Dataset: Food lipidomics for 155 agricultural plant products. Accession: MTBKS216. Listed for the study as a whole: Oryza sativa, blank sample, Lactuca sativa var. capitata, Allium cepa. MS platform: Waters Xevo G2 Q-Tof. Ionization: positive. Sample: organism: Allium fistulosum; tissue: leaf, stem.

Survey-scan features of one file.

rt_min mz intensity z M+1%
0.28 468.997 8.9e2 - -
0.28 195.065 7.4e2 - -
0.31 435.026 1.5e3 - -
0.31 445.004 1.2e3 - -
0.31 427.013 1.1e3 - -
0.31 387.022 8.9e2 - -
0.31 215.054 8.6e2 - -
0.31 683.069 7.6e2 - -
0.31 225.145 4.1e2 - -
0.31 675.055 3.2e2 - -
0.31 663.040 2.8e2 - -
0.33 145.032 1.5e3 - -
0.33 437.036 1.2e3 - -
0.33 461.002 9.1e2 - -
0.33 531.026 8.4e2 - -
0.33 142.999 7.9e2 - -
0.33 163.134 7.8e2 - -
0.33 695.019 7.3e2 - -
0.33 552.061 6.5e2 - -
0.33 158.993 3.9e2 - -
0.33 170.124 3.7e2 - -
0.36 130.042 1.5e3 - -
0.36 415.055 1.5e3 - -
0.36 355.031 1.1e3 - -
0.36 389.013 9.5e2 - -
0.36 136.957 7.5e2 - -
0.36 177.058 5.5e2 - -
0.36 115.059 5.3e2 - -
0.38 179.001 1.5e3 - -
0.38 101.006 6.7e2 - -
0.38 482.925 6.4e2 - -
0.38 219.034 3.8e2 - -
0.40 101.042 1.2e3 - -
0.40 116.986 2.7e2 - -
0.41 314.964 1.5e3 - -
0.41 360.934 4.9e2 - -
0.41 607.036 4.6e2 - -
0.41 139.111 4.1e2 - -
0.41 141.075 3.7e2 - -
0.41 127.112 3.2e2 - -
0.42 307.031 7.6e2 - -
0.42 461.009 6.3e2 - -
0.42 147.012 5.2e2 - -
0.43 104.982 1.1e3 - -
0.43 147.031 1.0e3 - -
0.43 391.285 5.4e2 - -
0.43 217.016 5.2e2 - -
0.43 432.943 3.7e2 - -
0.43 131.032 3.4e2 - -
0.43 162.010 2.6e2 - -
0.44 165.041 9.5e2 - -
0.44 383.088 7.5e2 - -
0.44 154.965 4.8e2 - -
0.46 286.015 1.1e3 - -
0.46 379.053 7.6e2 - -
0.46 291.194 2.7e2 - -
0.47 301.009 9.2e2 - -
0.47 197.000 9.0e2 - -
0.47 188.956 5.6e2 - -
0.47 201.041 5.3e2 - -
0.47 268.930 4.4e2 - -
0.47 487.035 2.9e2 - -
0.47 432.956 2.6e2 - -
0.48 187.133 1.4e3 - -
0.48 169.066 5.6e2 - -
0.48 146.979 4.8e2 - -
0.48 469.009 4.3e2 - -
0.48 149.023 4.1e2 - -
0.48 118.085 4.0e2 - -
0.48 163.003 3.2e2 - -
0.48 383.096 7.6e2 - -
0.48 131.034 4.7e2 - -
0.48 136.954 4.7e2 - -
0.48 430.937 3.5e2 - -
0.48 506.065 3.0e2 - -
0.48 487.067 2.9e2 - -
0.49 237.022 8.7e2 - -
0.49 379.048 5.6e2 - -
0.49 589.025 5.5e2 - -
0.49 328.041 5.2e2 - -
0.49 179.023 4.2e2 - -
0.49 416.979 4.0e2 - -
0.49 341.039 3.8e2 - -
0.49 152.066 3.4e2 - -
0.49 181.122 1.4e3 - -
0.49 104.985 5.1e2 - -
0.49 226.969 5.1e2 - -
0.49 517.005 3.9e2 - -
0.49 607.043 3.5e2 - -
0.49 309.044 3.2e2 - -
0.49 113.095 3.0e2 - -
0.50 236.028 9.7e2 - -
0.50 323.020 8.9e2 - -
0.50 130.044 8.6e2 - -
0.50 237.026 8.0e2 - -
0.50 228.197 5.5e2 - -
0.50 460.999 4.8e2 - -
0.50 251.027 4.5e2 - -
0.50 174.974 4.4e2 - -
0.50 156.986 3.1e2 - -
0.50 317.978 5.3e2 - -
0.50 398.044 4.3e2 - -
0.50 177.058 3.3e2 - -
0.50 505.075 2.7e2 - -
0.51 176.985 1.0e3 - -
0.51 253.039 7.3e2 - -
0.51 485.031 6.3e2 - -
0.51 399.049 4.3e2 - -
0.51 155.974 4.5e2 - -
0.51 241.204 3.0e2 - -
0.52 199.133 1.0e3 - -
0.52 182.987 3.6e2 - -
0.52 135.081 3.5e2 - -
0.52 519.052 2.8e2 - -
0.52 503.043 2.8e2 - -
0.52 388.979 4.4e2 - -
0.52 236.038 2.9e2 - -
0.52 282.992 2.8e2 - -
0.52 428.999 3.8e2 - -
0.53 494.988 4.7e2 - -
0.53 287.011 4.1e2 - -
0.53 487.059 3.5e2 1 41
0.53 251.011 3.0e2 - -
0.53 591.034 4.1e2 - -
0.53 182.978 2.7e2 - -
0.54 236.033 4.0e2 - -
0.54 149.929 5.9e2 - -
0.55 145.011 6.2e2 - -
0.55 101.044 4.4e2 - -
0.55 639.012 2.9e2 - -
0.55 203.052 1.0e3 - -
0.55 429.014 7.6e2 - -
0.55 517.003 6.1e2 - -
0.55 170.126 4.9e2 - -
0.55 201.039 3.7e2 - -
0.55 226.972 5.1e2 - -
0.55 193.121 3.6e2 - -
0.56 188.961 6.1e2 - -
0.56 171.081 5.3e2 - -
0.56 487.050 4.6e2 - -
0.56 275.204 3.9e2 - -
0.56 517.019 3.8e2 - -
0.56 309.044 3.4e2 - -
0.56 144.982 9.3e2 - -
0.56 381.068 8.8e2 - -
0.56 249.213 5.8e2 - -
0.56 354.998 4.6e2 - -
0.56 386.966 3.8e2 - -
0.56 146.978 3.5e2 - -
0.56 204.137 2.9e2 - -
0.57 131.053 8.8e2 - -
0.57 249.206 7.9e2 - -
0.57 197.004 7.8e2 - -
0.57 460.997 3.1e2 - -
0.57 114.044 3.6e2 - -
0.58 249.199 7.8e2 - -
0.58 135.078 3.7e2 - -
0.58 195.001 1.0e3 - -
0.58 623.003 6.2e2 - -
0.58 115.058 5.6e2 - -
0.58 147.933 6.5e2 - -
0.58 129.104 5.3e2 - -
0.58 155.978 3.1e2 - -
0.58 182.988 3.0e2 - -
0.58 255.152 2.9e2 - -
0.59 179.006 3.2e2 - -
0.60 249.207 7.1e2 - -
0.60 136.955 3.3e2 - -
0.60 144.984 9.2e2 - -
0.60 388.992 3.4e2 - -
0.61 348.953 6.1e2 - -
0.61 235.034 4.3e2 - -
0.61 145.073 3.0e2 - -
0.61 146.986 2.8e2 - -
0.61 225.200 7.8e2 - -
0.61 197.010 7.6e2 - -
0.61 517.023 3.5e2 - -
0.61 235.024 7.2e2 - -
0.61 155.977 5.6e2 - -
0.61 147.050 3.5e2 - -
0.63 118.086 5.8e2 - -
0.63 147.029 5.3e2 - -
0.63 269.205 3.5e2 - -
0.64 188.958 7.4e2 - -
0.64 225.197 6.9e2 - -
0.64 373.008 3.1e2 - -
0.64 381.062 2.9e2 - -
0.64 163.026 4.5e2 - -
0.64 170.123 4.1e2 - -
0.64 517.012 3.4e2 - -
0.65 357.009 8.0e2 1 28
0.65 203.054 4.7e2 - -
0.65 145.067 2.8e2 - -
0.65 235.030 4.7e2 - -
0.65 341.034 3.3e2 - -
0.66 146.980 5.3e2 - -
0.66 359.021 3.5e2 - -
0.66 519.007 2.9e2 - -
0.66 519.041 3.3e2 - -
0.67 266.996 6.3e2 - -
0.67 165.039 4.1e2 - -
0.67 205.066 2.8e2 - -
0.67 144.982 1.2e3 - -
0.67 149.930 7.0e2 - -
0.67 171.150 5.7e2 - -
0.67 129.101 3.9e2 - -
0.67 129.034 3.0e2 - -
0.68 225.194 1.1e3 - -
0.68 190.955 6.0e2 - -
0.68 203.052 3.7e2 - -
0.69 343.231 6.2e2 - -
0.69 131.054 5.2e2 - -
0.69 190.958 7.2e2 - -
0.69 445.298 3.7e2 - -
0.70 445.282 4.5e2 - -
0.70 188.951 1.0e3 - -
0.70 155.973 6.4e2 - -
0.70 171.147 6.1e2 - -
0.70 397.045 3.7e2 - -
0.70 149.041 3.2e2 - -
0.71 334.298 2.9e2 - -
0.72 388.981 6.3e2 - -
0.72 146.982 4.6e2 - -
0.72 139.041 3.7e2 - -
0.72 147.031 2.7e2 - -
0.72 213.148 2.7e2 - -
0.73 145.014 4.2e2 - -
0.74 197.001 6.8e2 - -
0.74 332.277 3.3e2 - -
0.75 181.123 3.6e2 - -
0.75 517.015 1.1e3 - -
0.75 288.288 8.6e2 - -
0.75 170.130 6.7e2 - -
0.75 113.042 6.9e2 - -
0.75 388.995 5.5e2 - -
0.75 115.058 4.5e2 - -
0.76 445.289 6.0e2 - -
0.76 244.266 3.1e2 - -
0.76 234.058 2.8e2 - -
0.76 129.033 2.6e2 - -
0.76 420.940 3.4e2 - -
0.76 149.022 2.9e2 - -
0.76 771.451 2.7e2 - -
0.77 266.999 6.5e2 - -
0.77 420.959 2.9e2 - -
0.78 136.948 3.1e2 - -
0.78 187.126 3.0e2 - -
0.78 171.149 3.0e2 - -
0.78 466.921 6.8e2 - -
0.78 770.430 4.8e2 - -
0.78 147.931 7.7e2 - -
0.78 468.924 3.4e2 - -
0.79 149.026 3.3e2 - -
0.79 182.987 3.0e2 - -
0.79 519.030 3.1e2 - -
0.80 288.284 9.7e2 - -
0.80 131.049 3.0e2 - -
0.80 343.225 5.7e2 - -
0.80 445.294 5.0e2 - -
0.80 155.971 4.0e2 - -
0.81 517.016 9.5e2 - -
0.82 187.131 5.9e2 - -
0.82 131.053 4.7e2 - -
0.82 118.086 3.9e2 - -
0.82 139.049 2.8e2 - -
0.82 288.289 1.1e3 - -
0.82 149.930 1.0e3 - -
0.82 332.274 3.9e2 - -
0.82 190.959 6.7e2 - -
0.82 136.954 3.7e2 - -
0.83 155.976 5.0e2 - -
0.83 146.980 4.6e2 - -
0.83 422.950 4.1e2 - -
0.83 464.924 6.6e2 - -
0.83 170.126 5.2e2 - -
0.83 386.970 4.3e2 - -
0.84 314.269 8.1e2 - -
0.84 302.262 6.4e2 - -
0.84 388.991 3.4e2 - -
0.84 209.194 2.8e2 - -
0.85 118.087 4.6e2 - -
0.85 129.034 2.8e2 - -
0.85 464.929 9.0e2 - -
0.85 146.975 6.2e2 - -
0.85 235.026 3.5e2 - -
0.85 466.926 8.7e2 - -
0.85 230.246 4.0e2 - -
0.85 293.211 3.0e2 - -
0.86 344.942 5.0e2 - -
0.86 548.987 2.8e2 - -
0.86 153.127 6.2e2 - -
0.86 163.024 2.7e2 - -
0.86 217.109 2.7e2 - -
0.87 182.985 3.7e2 - -
0.87 209.190 3.0e2 - -
0.88 517.018 7.5e2 - -
0.88 422.944 4.9e2 - -
0.88 129.100 4.6e2 - -
0.88 466.920 8.7e2 - -
0.88 144.986 6.6e2 - -
0.88 188.956 8.1e2 - -
0.88 187.136 3.7e2 - -
0.88 550.996 3.5e2 - -
0.88 578.994 3.0e2 - -
0.89 227.161 1.2e3 - -
0.89 267.002 5.1e2 - -
0.89 342.940 1.1e3 - -
0.89 519.023 5.6e2 - -
0.89 235.023 4.9e2 - -
0.89 171.152 4.0e2 - -
0.90 129.104 3.3e2 - -
0.90 170.129 6.6e2 - -
0.90 244.260 2.8e2 - -
0.91 153.131 3.1e2 - -
0.91 266.996 6.0e2 - -
0.91 170.132 3.8e2 - -
0.91 373.009 2.6e2 - -
0.92 293.211 3.3e2 - -
0.92 190.956 6.4e2 - -
0.92 344.938 6.1e2 - -
0.92 159.083 2.9e2 - -
0.93 181.119 6.6e2 - -
0.93 551.002 4.4e2 - -
0.93 235.026 3.7e2 - -
0.94 298.971 4.6e2 - -
0.94 182.984 4.7e2 - -
0.94 277.180 4.2e2 - -
0.94 170.128 4.1e2 - -
0.94 188.960 8.1e2 - -
0.94 146.978 7.2e2 - -
0.94 315.276 4.9e2 - -
0.95 147.933 6.9e2 - -
0.95 115.074 3.3e2 - -
0.95 548.980 3.1e2 - -
0.95 548.987 5.0e2 - -
0.95 295.212 3.2e2 - -
0.96 197.002 5.5e2 - -
0.96 342.928 3.9e2 - -
0.96 171.143 4.2e2 - -
0.96 268.999 3.6e2 - -
0.97 196.997 5.7e2 - -
0.97 203.104 2.8e2 - -
0.97 155.973 5.9e2 - -
0.97 181.119 5.3e2 - -
0.97 302.263 5.0e2 - -
0.97 149.021 4.7e2 - -
0.97 295.204 3.1e2 - -
0.97 550.979 2.8e2 - -
0.97 266.998 4.9e2 - -
0.98 188.956 6.2e2 - -
0.98 115.062 3.6e2 - -
1.00 191.053 3.4e2 - -
1.01 221.122 8.4e2 - -
1.01 517.018 2.9e2 - -
1.02 519.022 3.9e2 - -
1.02 118.088 3.7e2 - -
1.03 277.179 5.8e2 - -
1.03 146.986 3.8e2 - -
1.04 221.112 7.3e2 - -
1.04 318.291 7.1e2 - -
1.04 113.041 3.0e2 - -
1.04 388.983 2.7e2 - -
1.07 190.958 7.4e2 - -
1.07 118.085 3.9e2 - -
1.07 420.962 3.0e2 - -
1.10 147.933 5.3e2 - -
1.10 182.984 3.7e2 - -
1.11 129.105 5.4e2 - -
1.11 139.049 2.7e2 - -
1.12 404.984 2.9e2 - -
1.12 309.219 2.8e2 - -
1.13 327.241 9.5e2 - -
1.13 550.993 7.1e2 - -
1.13 147.930 8.4e2 - -
1.14 266.999 7.3e2 - -
1.14 327.233 3.1e2 - -
1.14 197.002 5.2e2 - -
1.14 340.281 5.1e2 - -
1.14 553.007 3.5e2 - -
1.14 113.040 3.0e2 - -
1.15 149.933 7.6e2 - -
1.15 118.089 4.0e2 - -
1.15 149.023 3.9e2 - -
1.15 302.305 3.5e2 - -
1.16 267.000 4.0e2 - -
1.16 147.925 6.3e2 - -
1.16 374.920 4.5e2 - -
1.16 517.010 3.2e2 - -
1.16 404.971 3.0e2 - -
1.17 170.129 5.6e2 - -
1.17 113.044 3.9e2 - -
1.17 182.990 2.7e2 - -
1.17 376.912 5.8e2 - -
1.17 340.289 3.7e2 - -
1.17 304.286 1.0e3 - -
1.17 170.126 3.9e2 - -
1.18 144.978 7.3e2 - -
1.18 374.911 4.8e2 - -
1.18 316.322 4.7e2 - -
1.18 551.005 4.0e2 - -
